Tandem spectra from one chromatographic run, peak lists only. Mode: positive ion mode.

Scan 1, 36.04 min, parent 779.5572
MZ  int
576.8274  185
667.1377  162
681.8027  200
719.7397  375
721.0195  222
721.8196  271
736.8638  159
747.7509  177
761.7479  1000
762.7614  179

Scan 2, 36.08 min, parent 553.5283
MZ  int
441.5038  144
490.5373  106
495.5835  242
496.5414  171
497.5069  1000
508.5865  143
517.6942  87
534.7441  166
535.6841  837
536.5817  380

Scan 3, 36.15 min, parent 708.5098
MZ  int
184.0732  412
185.0766  33
439.2029  220
495.2650  690
551.3281  1000
607.3904  318

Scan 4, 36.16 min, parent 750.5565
MZ  int
95.0858  63
184.0731  1000
185.0762  187
186.0791  60
227.2004  224
255.2323  172
323.2279  85
381.2697  64
439.2103  68
495.2664  146

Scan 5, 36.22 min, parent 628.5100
MZ  int
431.4998  517
475.5653  1000
516.5400  161
517.5599  998
543.6294  409
556.6717  153
557.7233  194
610.6709  320
613.7119  428
614.7139  165

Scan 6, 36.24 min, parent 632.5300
MZ  int
432.4792  103
433.4716  136
434.4354  73
476.5505  99
477.5551  147
518.5862  300
519.5671  1000
520.5248  744
545.6261  99
546.6296  107

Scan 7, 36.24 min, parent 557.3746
MZ  int
239.0828  23
295.1458  166
389.1877  66
445.2501  864
501.3127  1000
557.3750  343

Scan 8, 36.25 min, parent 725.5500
MZ  int
106.9189  84
260.8917  89
431.3362  154
481.1159  77
517.3951  308
519.4058  144
542.4890  217
543.4583  88
629.5210  1000
631.5297  387

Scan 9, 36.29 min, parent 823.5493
MZ  int
700.9009  199
707.8375  192
711.8823  345
763.7789  448
764.8593  542
765.7738  180
780.2952  197
780.9087  279
805.7913  1000
806.7887  252

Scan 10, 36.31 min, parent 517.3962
MZ  int
362.3837  78
363.4089  75
364.3880  227
390.4412  54
431.4727  1000
432.2303  59
444.4853  31
461.4496  235
487.5307  427
499.5513  75

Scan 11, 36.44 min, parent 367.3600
MZ  int
95.1243  55
111.1417  90
129.1694  32
137.1609  136
139.1825  29
149.1894  30
153.1978  39
311.2766  69
339.3914  32
349.4148  1000

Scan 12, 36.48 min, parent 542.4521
MZ  int
385.3065  54
387.3222  100
413.3386  289
430.3291  52
441.3705  42
456.3927  526
469.4018  85
471.3677  41
499.3991  326
542.4529  1000

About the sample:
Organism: Homo sapiens
Mass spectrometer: LTQ Orbitrap Velos
Study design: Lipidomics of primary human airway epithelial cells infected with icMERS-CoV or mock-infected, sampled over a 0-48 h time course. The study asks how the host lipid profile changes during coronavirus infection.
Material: primary human airway epithelial cells
Treatment: icMERS-CoV infection
Time: 36 h
Method: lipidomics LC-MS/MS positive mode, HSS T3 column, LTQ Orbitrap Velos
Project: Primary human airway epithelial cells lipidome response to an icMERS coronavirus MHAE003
